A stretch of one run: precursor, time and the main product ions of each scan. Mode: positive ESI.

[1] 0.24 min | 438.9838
80.948 | 98
82.945 | 40
164.929 | 88
196.862 | 44
198.861 | 42
199.991 | 75
207.011 | 45
255.032 | 55
256.821 | 54
323.019 | 48
335.021 | 41
337.040 | 33
381.023 | 269
403.008 | 999
404.013 | 108

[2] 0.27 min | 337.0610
132.002 | 498
138.052 | 168
146.018 | 388
160.034 | 80
175.044 | 237
178.007 | 271
182.042 | 79
203.075 | 340
204.024 | 729
217.055 | 100
221.051 | 117
221.086 | 68
233.050 | 227
235.065 | 87
247.064 | 78
261.044 | 156
279.056 | 692
337.061 | 999

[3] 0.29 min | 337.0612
132.002 | 553
138.052 | 126
146.018 | 330
160.034 | 115
164.026 | 63
175.045 | 227
178.008 | 217
189.059 | 58
203.074 | 326
204.023 | 672
217.054 | 96
221.048 | 86
233.050 | 160
235.067 | 98
247.066 | 66
261.046 | 133
279.056 | 629
337.062 | 999

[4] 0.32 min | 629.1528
204.022 | 40
315.080 | 156
337.060 | 999
338.062 | 130

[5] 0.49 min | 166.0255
84.959 | 259
91.053 | 70
93.070 | 74
95.046 | 36
102.968 | 39
103.053 | 686
104.056 | 82
120.079 | 999
121.082 | 88

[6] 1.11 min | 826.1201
146.059 | 35
175.033 | 58
188.070 | 278
205.096 | 205
206.098 | 43
249.057 | 77
622.030 | 999
623.038 | 135
624.034 | 35

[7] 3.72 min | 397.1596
361.185 | 59
362.188 | 12
397.160 | 999

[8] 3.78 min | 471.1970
113.020 | 8
156.074 | 11
183.101 | 7
236.091 | 5
259.112 | 10
271.148 | 8
285.131 | 6
318.066 | 6
353.091 | 8
361.183 | 8
435.221 | 89
436.224 | 21
471.196 | 999

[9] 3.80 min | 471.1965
156.078 | 29
259.115 | 18
311.076 | 14
435.220 | 92
471.196 | 999

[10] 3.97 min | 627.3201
569.312 | 80
624.034 | 237
625.029 | 55
627.320 | 999

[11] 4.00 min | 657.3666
405.084 | 9
657.368 | 999

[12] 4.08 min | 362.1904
132.988 | 209
362.189 | 999

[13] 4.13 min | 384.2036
140.069 | 61
381.695 | 89
384.204 | 999

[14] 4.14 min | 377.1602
80.945 | 47
133.084 | 46
377.159 | 999

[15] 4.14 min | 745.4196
745.417 | 999

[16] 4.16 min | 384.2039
331.216 | 369
384.204 | 999

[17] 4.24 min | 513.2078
453.189 | 21
477.232 | 136
510.309 | 28
513.206 | 999

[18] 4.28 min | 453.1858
183.104 | 12
417.209 | 81
418.216 | 24
453.186 | 999

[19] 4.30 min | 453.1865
417.211 | 33
450.243 | 999
450.743 | 785
451.245 | 198
453.187 | 421

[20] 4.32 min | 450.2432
436.267 | 47
447.233 | 87
447.735 | 57
448.229 | 67
450.242 | 999

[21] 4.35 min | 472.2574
89.060 | 19
133.086 | 19
140.068 | 28
290.212 | 24
469.157 | 31
469.243 | 71
469.751 | 31
472.256 | 999

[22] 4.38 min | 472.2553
89.059 | 42
290.212 | 50
469.241 | 73
470.250 | 44
472.255 | 999

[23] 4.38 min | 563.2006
389.225 | 37
491.246 | 28
527.219 | 90
528.235 | 39
529.217 | 75
563.199 | 999

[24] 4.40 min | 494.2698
133.083 | 20
142.939 | 13
144.076 | 36
147.038 | 14
177.111 | 18
320.133 | 13
332.220 | 20
491.162 | 131
491.265 | 35
491.763 | 31
492.162 | 57
492.283 | 29
494.270 | 999

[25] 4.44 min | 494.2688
87.044 | 46
89.059 | 106
102.066 | 71
133.086 | 87
163.108 | 39
177.109 | 62
262.065 | 38
332.219 | 74
333.061 | 52
367.036 | 58
453.191 | 44
455.179 | 67
491.161 | 999
492.165 | 290
494.265 | 186

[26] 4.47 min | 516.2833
516.283 | 999

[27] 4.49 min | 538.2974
89.058 | 12
135.080 | 28
173.096 | 16
177.113 | 14
209.116 | 52
513.268 | 11
535.288 | 19
535.790 | 13
538.296 | 999

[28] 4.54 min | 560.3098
80.947 | 33
199.023 | 44
217.029 | 35
387.214 | 100
560.310 | 999

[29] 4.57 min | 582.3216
176.070 | 38
234.050 | 17
582.323 | 999

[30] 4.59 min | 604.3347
176.070 | 28
299.139 | 15
601.326 | 31
604.335 | 999

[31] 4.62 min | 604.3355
102.068 | 52
299.133 | 109
604.332 | 999

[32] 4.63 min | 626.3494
89.059 | 38
393.969 | 32
415.970 | 32
478.994 | 65
540.012 | 46
541.008 | 124
542.017 | 38
623.032 | 999
623.330 | 32
624.032 | 305
626.348 | 968

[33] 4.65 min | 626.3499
541.007 | 111
542.012 | 46
559.012 | 44
622.037 | 31
623.031 | 999
624.035 | 295
626.348 | 494

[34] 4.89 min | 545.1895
455.175 | 33
509.211 | 117
510.230 | 22
511.204 | 24
545.191 | 999

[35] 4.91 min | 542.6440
455.161 | 241
509.214 | 999

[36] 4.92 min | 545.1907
89.057 | 36
509.216 | 155
511.209 | 46
525.234 | 32
543.314 | 32
545.188 | 999

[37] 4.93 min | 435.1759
290.212 | 73
399.199 | 88
418.255 | 47
435.175 | 999

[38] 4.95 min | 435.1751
399.199 | 100
435.176 | 999

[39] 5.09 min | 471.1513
435.174 | 152
471.152 | 999

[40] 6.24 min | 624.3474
255.210 | 89
477.990 | 44
540.007 | 112
558.016 | 41
622.029 | 999

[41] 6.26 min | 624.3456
255.209 | 43
477.989 | 48
540.006 | 114
558.018 | 45
622.029 | 999

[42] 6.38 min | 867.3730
437.194 | 103
438.197 | 34
453.167 | 999
454.169 | 362
455.164 | 140

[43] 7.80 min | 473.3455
80.948 | 46
140.035 | 140
181.083 | 46
343.216 | 63
473.347 | 999

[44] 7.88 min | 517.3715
90.975 | 52
343.221 | 125
475.154 | 44
517.368 | 999

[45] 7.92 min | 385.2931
297.281 | 65
324.323 | 115
337.215 | 45
385.291 | 999

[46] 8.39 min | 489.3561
80.948 | 43
135.116 | 91
153.124 | 148
217.079 | 74
263.045 | 317
264.048 | 70
319.109 | 476
320.109 | 175
375.172 | 597
376.173 | 180
431.236 | 87
451.301 | 102
487.347 | 199
489.353 | 999

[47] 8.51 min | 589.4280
80.944 | 32
519.261 | 75
587.372 | 31
587.549 | 461
589.429 | 999

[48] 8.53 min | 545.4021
80.949 | 28
543.350 | 28
543.397 | 31
545.402 | 999

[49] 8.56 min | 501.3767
95.084 | 45
137.132 | 31
499.379 | 32
501.375 | 999

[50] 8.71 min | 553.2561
550.629 | 999
551.633 | 315
553.255 | 570

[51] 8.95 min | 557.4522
301.211 | 999
302.214 | 194

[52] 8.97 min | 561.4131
140.068 | 13
209.077 | 11
281.174 | 16
282.281 | 38
299.304 | 13
301.210 | 100
302.215 | 77
303.219 | 15
310.312 | 29
327.333 | 11
337.233 | 26
339.252 | 17
543.403 | 17
558.383 | 12
559.349 | 11
559.411 | 71
559.517 | 15
561.412 | 999

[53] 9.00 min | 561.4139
281.170 | 68
282.278 | 169
283.186 | 49
310.309 | 146
337.230 | 41
339.251 | 119
543.401 | 35
558.386 | 34
559.131 | 772
559.416 | 204
561.413 | 999

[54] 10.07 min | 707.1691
149.053 | 14
181.083 | 13
184.887 | 15
216.924 | 12
223.063 | 21
225.037 | 13
256.813 | 15
281.052 | 12
285.007 | 19
287.005 | 39
299.057 | 13
355.072 | 32
356.068 | 14
357.069 | 34
362.024 | 14
373.095 | 31
429.084 | 14
707.170 | 999

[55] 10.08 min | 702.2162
223.061 | 341
224.062 | 93
225.042 | 252
266.999 | 119
281.049 | 235
285.009 | 161
297.080 | 152
299.061 | 250
300.063 | 133
341.021 | 101
355.068 | 999
356.070 | 207
357.070 | 191
359.027 | 482
360.028 | 162
371.103 | 200
429.085 | 200
430.084 | 115

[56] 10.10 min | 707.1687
73.047 | 13
80.945 | 13
147.065 | 13
149.044 | 13
184.887 | 20
224.065 | 23
225.058 | 21
281.048 | 18
287.004 | 21
298.086 | 13
299.059 | 29
342.771 | 28
355.068 | 22
356.070 | 26
357.066 | 36
360.029 | 15
361.024 | 19
707.169 | 999

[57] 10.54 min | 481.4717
123.040 | 96
197.078 | 46
198.185 | 43
223.097 | 49
225.233 | 97
226.216 | 999
227.215 | 140
242.848 | 45
243.241 | 153
244.850 | 41
281.293 | 99
282.280 | 790
283.281 | 179
299.305 | 57
310.311 | 99
311.318 | 42

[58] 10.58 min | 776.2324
223.062 | 236
225.041 | 97
267.001 | 173
281.054 | 169
285.011 | 155
297.086 | 134
299.061 | 491
300.064 | 138
341.018 | 187
355.071 | 999
356.070 | 387
357.066 | 286
359.031 | 349
360.029 | 176
371.101 | 264
372.097 | 165
429.088 | 385
430.090 | 132

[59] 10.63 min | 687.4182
80.946 | 136
123.041 | 115
190.900 | 131
195.096 | 64
233.114 | 53
685.435 | 781
687.417 | 999

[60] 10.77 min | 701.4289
123.042 | 30
191.025 | 30
196.866 | 28
235.107 | 30
265.102 | 32
279.122 | 29
355.071 | 38
357.150 | 35
371.159 | 32
429.079 | 30
698.465 | 26
699.580 | 30
701.430 | 999

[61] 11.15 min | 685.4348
80.947 | 76
123.039 | 60
137.057 | 86
190.897 | 70
457.193 | 134
513.253 | 227
514.257 | 78
569.325 | 128
570.316 | 52
625.376 | 78
647.369 | 209
648.367 | 73
683.438 | 54
683.637 | 67
685.436 | 999

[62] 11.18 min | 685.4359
107.965 | 45
123.080 | 40
137.058 | 63
175.034 | 45
223.088 | 40
283.114 | 48
458.204 | 53
513.256 | 178
514.260 | 65
569.323 | 119
570.325 | 60
647.366 | 97
648.377 | 53
683.338 | 44
683.438 | 112
683.550 | 50
683.627 | 48
685.435 | 999

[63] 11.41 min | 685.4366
95.084 | 39
123.042 | 33
137.057 | 39
147.004 | 29
177.086 | 35
181.080 | 63
190.902 | 52
191.068 | 37
209.079 | 29
237.111 | 33
283.117 | 44
367.184 | 41
459.204 | 31
683.437 | 75
683.541 | 46
685.437 | 999

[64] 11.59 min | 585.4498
80.948 | 33
107.964 | 29
123.041 | 54
137.056 | 31
181.083 | 32
190.901 | 32
193.082 | 76
197.078 | 36
209.076 | 36
223.090 | 38
239.130 | 48
255.121 | 34
265.102 | 29
309.125 | 33
529.385 | 67
583.372 | 31
583.394 | 35
585.448 | 999

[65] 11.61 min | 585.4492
80.947 | 105
82.944 | 49
123.041 | 94
137.057 | 52
181.079 | 65
193.079 | 42
197.079 | 68
209.077 | 100
251.092 | 41
251.122 | 42
307.147 | 37
529.391 | 136
530.408 | 45
582.406 | 51
582.904 | 51
583.252 | 54
583.336 | 39
585.449 | 999

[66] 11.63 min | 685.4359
107.964 | 29
123.040 | 44
137.057 | 42
179.066 | 28
195.101 | 29
197.073 | 35
205.042 | 30
206.893 | 30
209.077 | 27
223.094 | 28
237.107 | 46
267.119 | 31
341.156 | 29
387.195 | 27
441.215 | 27
683.434 | 39
683.632 | 28
685.435 | 999

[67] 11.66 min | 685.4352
123.040 | 61
139.070 | 25
151.070 | 25
163.069 | 31
193.085 | 27
217.103 | 26
253.104 | 32
283.118 | 28
325.159 | 39
421.235 | 26
627.573 | 45
683.357 | 26
683.430 | 66
685.437 | 999

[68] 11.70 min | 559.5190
80.948 | 54
90.977 | 67
121.061 | 49
123.039 | 49
135.078 | 52
158.964 | 63
180.071 | 49
181.083 | 55
193.077 | 61
195.101 | 72
197.077 | 51
209.079 | 54
223.092 | 98
387.227 | 55
557.286 | 75
557.380 | 107
557.501 | 284
559.516 | 999

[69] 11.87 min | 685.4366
685.436 | 999

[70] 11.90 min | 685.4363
685.436 | 999

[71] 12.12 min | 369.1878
123.041 | 800
175.032 | 385
181.083 | 999
183.061 | 406
195.093 | 444
197.075 | 677
197.114 | 330
209.079 | 652
223.092 | 398
233.116 | 360
237.115 | 491
255.116 | 719
309.132 | 461
367.202 | 389

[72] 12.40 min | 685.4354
80.950 | 18
179.063 | 16
181.082 | 30
184.889 | 17
195.102 | 21
197.077 | 17
211.092 | 21
217.042 | 15
223.091 | 18
226.951 | 17
235.135 | 20
237.109 | 24
243.939 | 19
253.102 | 17
255.125 | 23
683.336 | 18
683.624 | 22
685.437 | 999

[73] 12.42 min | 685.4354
158.965 | 22
175.031 | 14
197.079 | 15
216.921 | 16
226.951 | 34
239.090 | 18
243.944 | 14
414.983 | 13
682.558 | 20
683.329 | 25
683.435 | 16
683.534 | 16
683.629 | 16
685.436 | 999

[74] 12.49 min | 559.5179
103.010 | 19
104.991 | 15
123.037 | 18
158.964 | 28
164.074 | 17
175.031 | 14
195.094 | 15
209.078 | 15
209.116 | 14
217.110 | 24
221.119 | 14
235.123 | 16
264.128 | 17
265.105 | 22
267.119 | 18
295.152 | 36
557.424 | 29
559.517 | 999

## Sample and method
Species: Homo sapiens
Mass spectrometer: maXis
Preparation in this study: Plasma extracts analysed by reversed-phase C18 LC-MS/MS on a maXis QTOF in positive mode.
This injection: method: C18 reversed phase, positive mode, maXis QTOF; material: blood plasma
Project: ONR - Human-Plasma - QTOF
Keywords: human, plasma
Accession: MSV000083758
